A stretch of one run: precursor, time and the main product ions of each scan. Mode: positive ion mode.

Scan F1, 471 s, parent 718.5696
strong (>30%): 718.569 369.350
medium (5-30%): 683.535 315.195 701.541
weak (<5%): 700.569 370.355 350.234 184.074 716.260 333.206 161.136

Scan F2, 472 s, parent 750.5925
strong (>30%): 369.350 383.366 381.349
medium (5-30%): 609.577 575.501 715.550 609.555 733.544 608.568 395.367 477.346 88.114 690.548 333.208

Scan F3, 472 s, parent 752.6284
strong (>30%): 369.350
medium (5-30%): 383.366 717.547 699.547
weak (<5%): 349.199

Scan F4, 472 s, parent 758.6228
strong (>30%): 369.350 184.073
medium (5-30%): 663.565 723.588 295.229 756.140 370.357

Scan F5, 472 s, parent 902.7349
strong (>30%): 867.701 902.731 611.467
medium (5-30%): 589.480 573.480 849.690
weak (<5%): 277.212

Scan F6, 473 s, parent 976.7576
strong (>30%): 923.712
medium (5-30%): 941.722 577.514 599.493 339.289 575.508 958.725 639.503 623.498 615.498
weak (<5%): 641.442 959.709 661.461 637.477

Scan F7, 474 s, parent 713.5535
strong (>30%): 713.560 345.208
medium (5-30%): 369.349 370.354 327.199 411.362
weak (<5%): 696.553 367.334 309.186 678.548

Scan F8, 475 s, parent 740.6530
strong (>30%): 369.351 370.354 371.357 705.572
medium (5-30%): 687.562 723.582 337.233 319.226
weak (<5%): 336.224 318.213

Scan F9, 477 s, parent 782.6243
strong (>30%): 369.350 641.582 184.073
medium (5-30%): 397.381 687.569 747.590 319.226 780.063 589.519 599.501
weak (<5%): 301.221 669.554 370.354 161.132

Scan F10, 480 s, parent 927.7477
strong (>30%): 927.736
medium (5-30%): 874.692 892.708 576.506 575.501 910.713
weak (<5%): 636.464 892.671 910.688 590.480 574.483 635.464 550.485 614.470

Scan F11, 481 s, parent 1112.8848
strong (>30%): 369.350 722.604 669.556 687.567
medium (5-30%): 1112.876 301.215 587.480 537.426 319.224

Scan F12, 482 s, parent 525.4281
strong (>30%): 508.514 369.351
medium (5-30%): 369.366 369.387 175.147

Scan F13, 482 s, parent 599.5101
strong (>30%): 599.512
medium (5-30%): 59.065
weak (<5%): 231.099 369.352 231.110 121.105 59.087

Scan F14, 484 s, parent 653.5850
strong (>30%): 653.578
medium (5-30%): 635.620 59.064 636.609 397.331 379.291 578.499 135.118
weak (<5%): 369.338

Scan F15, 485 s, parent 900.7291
strong (>30%): 883.691 865.693
medium (5-30%): 589.479 627.462 813.679 842.639 847.664 277.214 184.072 609.445 585.457 847.695 587.460 882.708

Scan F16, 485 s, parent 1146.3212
strong (>30%): 1146.319
medium (5-30%): 355.069 371.100 429.089 1111.276 445.117
weak (<5%): 503.104 281.052 341.017 519.129 577.128 794.109 1095.248 519.148

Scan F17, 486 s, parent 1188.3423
strong (>30%): 1188.351
medium (5-30%): 835.660 835.163
weak (<5%): 834.680 827.661 828.150 836.163 827.180 824.645 369.359 59.063

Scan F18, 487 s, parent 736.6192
strong (>30%): 369.350 719.556
medium (5-30%): 383.366 351.216 701.555 333.204
weak (<5%): 315.194

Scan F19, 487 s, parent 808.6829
strong (>30%): 808.676
medium (5-30%): 88.113
weak (<5%): 369.356 773.605 625.503 184.073 806.065 667.605 749.509 806.104 790.591 535.398

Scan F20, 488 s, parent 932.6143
strong (>30%): 932.613 876.551 219.173 879.737 255.137
medium (5-30%): 820.476 897.738 311.201 764.421 199.074 369.355 820.497 602.310 617.516

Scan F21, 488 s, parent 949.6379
strong (>30%): 949.637 219.174
medium (5-30%): 876.549 932.612 820.485 255.138 311.199
weak (<5%): 199.074 764.410 708.351 914.693 367.254 764.437 714.444

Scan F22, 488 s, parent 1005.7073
strong (>30%): 1005.695 932.609 876.548
medium (5-30%): 311.200 219.174 255.137 820.482 988.671 764.425
weak (<5%): 367.264 423.328 199.073

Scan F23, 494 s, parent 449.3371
strong (>30%): 59.063 449.336
medium (5-30%): 428.337

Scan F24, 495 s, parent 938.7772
strong (>30%): 391.281 548.501 938.763 475.412
medium (5-30%): 419.350 149.022 279.159 408.310 531.472 167.034

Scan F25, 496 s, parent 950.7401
strong (>30%): 915.692 575.505 599.498 890.628 897.694 635.447 573.486 915.726 879.730 933.709
medium (5-30%): 932.754 603.521 493.394 597.475

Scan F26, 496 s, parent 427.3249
strong (>30%): 427.329 418.322
medium (5-30%): 264.278 162.945 184.073 185.114 295.204
weak (<5%): 59.060

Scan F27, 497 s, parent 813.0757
strong (>30%): 794.685 632.631
medium (5-30%): 184.072 614.630 264.271 369.353 795.694 495.365 650.640
weak (<5%): 795.621 754.673

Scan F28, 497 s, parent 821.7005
strong (>30%): 821.704
medium (5-30%): 762.634 638.638
weak (<5%): 184.073 815.712 815.688 763.589 370.365 819.095 614.619

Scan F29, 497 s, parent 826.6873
strong (>30%): 815.699 826.679
medium (5-30%): 184.074 778.606 654.610 816.703 809.638

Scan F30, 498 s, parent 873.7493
strong (>30%): 815.698
medium (5-30%): 873.751 184.073

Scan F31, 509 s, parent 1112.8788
strong (>30%): 369.350 722.604 1112.873
medium (5-30%): 687.567 537.430 319.226 535.448 301.215
weak (<5%): 669.557

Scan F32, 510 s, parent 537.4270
strong (>30%): 369.349
medium (5-30%): 537.426
weak (<5%): 504.102 243.211 161.133

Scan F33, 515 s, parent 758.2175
strong (>30%): 758.218
medium (5-30%): 281.050 503.104 429.087 341.016 415.034 355.068
weak (<5%): 221.084 299.061 184.072 369.351 326.964 359.026 147.064

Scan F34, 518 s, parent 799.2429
strong (>30%): 799.245
medium (5-30%): 391.284 392.287 59.064 149.024
weak (<5%): 279.159 167.035 184.074 261.150 280.158 113.136 741.590 262.156 119.028

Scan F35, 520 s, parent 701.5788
strong (>30%): 369.351 333.203
medium (5-30%): 370.353 371.359 666.583 372.361 383.363 315.194

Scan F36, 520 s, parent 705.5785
strong (>30%): 705.572 369.350
medium (5-30%): 337.235
weak (<5%): 370.353 319.223 301.216 335.214 147.116

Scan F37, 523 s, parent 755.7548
strong (>30%): 755.753
medium (5-30%): 359.218 370.353 369.352 580.523 88.113 668.651 482.396 74.099 351.186 481.385 702.560 658.508 454.357

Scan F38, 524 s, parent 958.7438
strong (>30%): 958.733 923.704
medium (5-30%): 623.500 621.480
weak (<5%): 597.484 619.473 905.749 337.272 643.469 941.770 283.206 905.703 940.736

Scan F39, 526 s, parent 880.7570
strong (>30%): 880.750 589.481
medium (5-30%): 551.502 845.712 721.591
weak (<5%): 200.238 277.213 721.614 827.701 863.697 184.076 521.419 467.365 369.350

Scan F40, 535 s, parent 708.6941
strong (>30%): 708.694
medium (5-30%): 59.063
weak (<5%): 632.633 369.347 409.328 603.529 264.269 575.501 706.414 691.614 690.665 381.349 368.342 411.342

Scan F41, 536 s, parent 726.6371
strong (>30%): 397.380 726.631 369.350
medium (5-30%): 370.355 691.595 371.360 357.203 295.227 383.363
weak (<5%): 358.205 161.133

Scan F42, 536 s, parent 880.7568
strong (>30%): 880.744
medium (5-30%): 551.497 589.480 607.478 507.398 845.724 606.473 467.374 429.371
weak (<5%): 293.212 605.474 863.697 230.248 552.498

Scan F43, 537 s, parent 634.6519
strong (>30%): 265.271 264.268 616.629 266.273
medium (5-30%): 282.276 283.283 252.267 253.272 604.644 604.624 617.416 369.351 614.633 617.621

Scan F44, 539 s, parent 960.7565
strong (>30%): 960.751 925.723
medium (5-30%): 623.500 599.499 625.515 621.486
weak (<5%): 943.727 339.289 645.484

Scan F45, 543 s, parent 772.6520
strong (>30%): 772.646
medium (5-30%): 699.549 88.114 643.495
weak (<5%): 597.494 567.476 369.126 411.249 184.072 699.581 623.528 369.351 299.128 370.356

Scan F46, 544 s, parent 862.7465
strong (>30%): 827.706 862.739
medium (5-30%): 549.489 573.485 571.468 845.710 809.702 261.218
weak (<5%): 599.498 589.479 591.496 545.453

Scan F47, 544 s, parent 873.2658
strong (>30%): 873.268
medium (5-30%): 855.720 856.693 184.073 195.030 561.484 599.481 786.614
weak (<5%): 59.063 855.672 562.484 277.215 601.515 370.359

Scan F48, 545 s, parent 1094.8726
strong (>30%): 369.350 669.556 1094.863 704.592
medium (5-30%): 391.281 687.562 367.336 301.215
weak (<5%): 703.541

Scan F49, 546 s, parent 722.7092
strong (>30%): 369.350 722.703
medium (5-30%): 370.355 705.576 371.359 59.063 687.562 704.686 337.237 319.224
weak (<5%): 687.612

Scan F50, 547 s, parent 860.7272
strong (>30%): 843.700 860.720 587.462 549.486
medium (5-30%): 589.482 615.499 277.216 561.447 825.686

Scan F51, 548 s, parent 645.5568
strong (>30%): 369.351 645.554
medium (5-30%): 367.336 277.217

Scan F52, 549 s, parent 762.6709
strong (>30%): 762.663 184.073
medium (5-30%): 369.353 74.099 702.569
weak (<5%): 744.686 735.471 102.128 370.351 446.361 383.359 616.175 760.148 727.546

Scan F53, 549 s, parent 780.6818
strong (>30%): 780.679
medium (5-30%): 102.128 745.624 369.352
weak (<5%): 763.621 370.360 659.527 763.653 88.115 597.487 59.063 762.649 762.696 661.600

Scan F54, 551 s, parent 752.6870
strong (>30%): 752.686 88.114
weak (<5%): 369.352 397.382 365.156

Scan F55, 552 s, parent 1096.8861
strong (>30%): 369.351 671.573 706.611
medium (5-30%): 1096.877 367.336 391.285 303.231

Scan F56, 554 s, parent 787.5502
strong (>30%): 359.187 341.179 184.072
medium (5-30%): 369.351 377.200 185.076 602.525 102.128 785.042
weak (<5%): 419.204

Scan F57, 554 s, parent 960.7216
strong (>30%): 960.724
medium (5-30%): 925.774 943.734 631.565 643.523 615.493
weak (<5%): 801.654 907.759 925.720 605.542 625.516 369.351 661.477 641.508

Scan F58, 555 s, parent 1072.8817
strong (>30%): 369.350 1072.885 367.333 647.570 391.281
medium (5-30%): 682.609 664.596 279.231 149.021

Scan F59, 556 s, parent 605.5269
strong (>30%): 605.524 369.350
medium (5-30%): 587.442 237.184
weak (<5%): 175.151 303.239 95.089 267.214 201.168 603.619 259.251 161.128 493.398 425.336

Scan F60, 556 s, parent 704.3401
strong (>30%): 369.352 687.566
medium (5-30%): 319.226 383.327 301.215 370.356
weak (<5%): 243.209

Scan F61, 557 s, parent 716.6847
strong (>30%): 716.686
medium (5-30%): 59.063 711.556
weak (<5%): 699.564 383.375 343.228 381.347 396.377 681.543 369.345

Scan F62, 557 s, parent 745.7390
strong (>30%): 745.738 88.113
weak (<5%): 384.372 383.366

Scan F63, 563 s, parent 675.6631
strong (>30%): 640.626
medium (5-30%): 360.351 675.661

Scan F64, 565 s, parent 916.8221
strong (>30%): 881.754
medium (5-30%): 599.499 603.530 597.484
weak (<5%): 578.520 579.523 863.744 577.515 601.515

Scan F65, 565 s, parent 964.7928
strong (>30%): 964.785 929.751 603.531
medium (5-30%): 627.530 647.497 947.778
weak (<5%): 309.220

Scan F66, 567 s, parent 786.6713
strong (>30%): 184.074 786.671
medium (5-30%): 575.506 369.348 369.368 100.114 319.234
weak (<5%): 784.069 513.389 701.578 685.567

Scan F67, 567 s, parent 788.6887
strong (>30%): 788.686
medium (5-30%): 102.129
weak (<5%): 184.074 489.388

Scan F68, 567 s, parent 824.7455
strong (>30%): 806.737 520.507 824.738
medium (5-30%): 264.269 502.500 764.556 369.356 764.504

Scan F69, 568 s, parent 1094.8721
strong (>30%): 687.566 369.350 1094.861 319.227
medium (5-30%): 704.590

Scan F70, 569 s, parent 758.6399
strong (>30%): 397.381 184.073
medium (5-30%): 723.610 369.353 327.231 395.368

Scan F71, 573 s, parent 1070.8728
strong (>30%): 663.569 369.351 295.226
medium (5-30%): 1070.865 680.595 277.217

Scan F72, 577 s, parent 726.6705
strong (>30%): 88.113 481.420 453.393 369.354 509.453 691.645 467.412 397.377
medium (5-30%): 691.675 370.356 59.063 398.379 399.390 398.394

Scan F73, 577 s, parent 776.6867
strong (>30%): 776.687
medium (5-30%): 758.735 88.113
weak (<5%): 264.268 502.496 774.162 741.739 369.346

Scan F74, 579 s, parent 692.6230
strong (>30%): 529.458 397.380 473.395
medium (5-30%): 369.351 203.107 161.093 545.447 398.383 381.355 395.372 545.480 217.157 675.581 259.167

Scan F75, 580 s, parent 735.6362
strong (>30%): 735.629
medium (5-30%): 623.499 370.354 369.351 567.439 679.565 297.148 353.209 241.085 511.376
weak (<5%): 59.062 700.606 672.563 397.387

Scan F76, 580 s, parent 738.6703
strong (>30%): 738.665
medium (5-30%): 703.626 369.353 720.729 551.503 721.467 341.209 397.382 439.382 465.386 398.382
weak (<5%): 342.214 399.392 74.099

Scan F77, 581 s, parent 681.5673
strong (>30%): 370.355 369.351 664.569
medium (5-30%): 664.453 295.227 296.228 277.215
weak (<5%): 608.394

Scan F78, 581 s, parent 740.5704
strong (>30%): 369.351 740.568
medium (5-30%): 694.559

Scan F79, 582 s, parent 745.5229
strong (>30%): 745.530 709.549
medium (5-30%): 341.207

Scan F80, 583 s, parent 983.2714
strong (>30%): 983.266
medium (5-30%): 965.742 966.742 947.830 506.101
weak (<5%): 965.690 356.079 656.478 431.083 430.087 505.104 369.359 429.083 292.236

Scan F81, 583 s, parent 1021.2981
strong (>30%): 1021.309
medium (5-30%): 369.352 986.811 985.837 630.614 59.063 617.474 985.780 662.537
weak (<5%): 367.345 335.214 972.614 221.150 837.783

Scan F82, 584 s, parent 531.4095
strong (>30%): 531.407
medium (5-30%): 419.364 430.388 104.992
weak (<5%): 71.088 105.000 85.102

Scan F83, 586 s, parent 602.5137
strong (>30%): 88.113 602.522
medium (5-30%): 524.714

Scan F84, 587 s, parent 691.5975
strong (>30%): 397.382 691.594
medium (5-30%): 295.226 277.216
weak (<5%): 369.352

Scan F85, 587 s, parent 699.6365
strong (>30%): 699.632
medium (5-30%): 59.063 369.340 579.531
weak (<5%): 402.355 653.580 285.232 384.348 370.358 601.501 697.274 682.642 601.526 383.332

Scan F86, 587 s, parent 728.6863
strong (>30%): 728.682
medium (5-30%): 88.112 369.350 711.559 367.334 711.621
weak (<5%): 693.617 343.223 219.206 371.369 693.552 679.603 149.134 149.023

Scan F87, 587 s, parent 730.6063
strong (>30%): 369.350 730.598
medium (5-30%): 670.552 383.373 713.577 383.357
weak (<5%): 670.580 529.459 259.241 161.135 689.559

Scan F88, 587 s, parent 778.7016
strong (>30%): 778.698
medium (5-30%): 743.620 88.113 761.625
weak (<5%): 473.328 491.341 507.430 521.456 535.473 221.047 237.041 505.424 731.579 617.191

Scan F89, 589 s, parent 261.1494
strong (>30%): 98.978 201.016 159.999
medium (5-30%): 261.148 141.003 99.979 158.997 158.007 141.065 159.035 160.016 88.115 140.000 160.037

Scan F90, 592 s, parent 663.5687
strong (>30%): 369.350 663.564
medium (5-30%): 295.227 277.215 551.337

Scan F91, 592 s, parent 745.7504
strong (>30%): 709.549 745.748
medium (5-30%): 88.113 341.206 687.551 370.349 369.341 711.565
weak (<5%): 686.526

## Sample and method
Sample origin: Rattus norvegicus
Genotype: low capacity runner
Time: 52 weeks of diet
Material: plasma
Treatment: caloric restriction 40%
Method: reversed phase LC-QTOF
Feeding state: Fast
Title: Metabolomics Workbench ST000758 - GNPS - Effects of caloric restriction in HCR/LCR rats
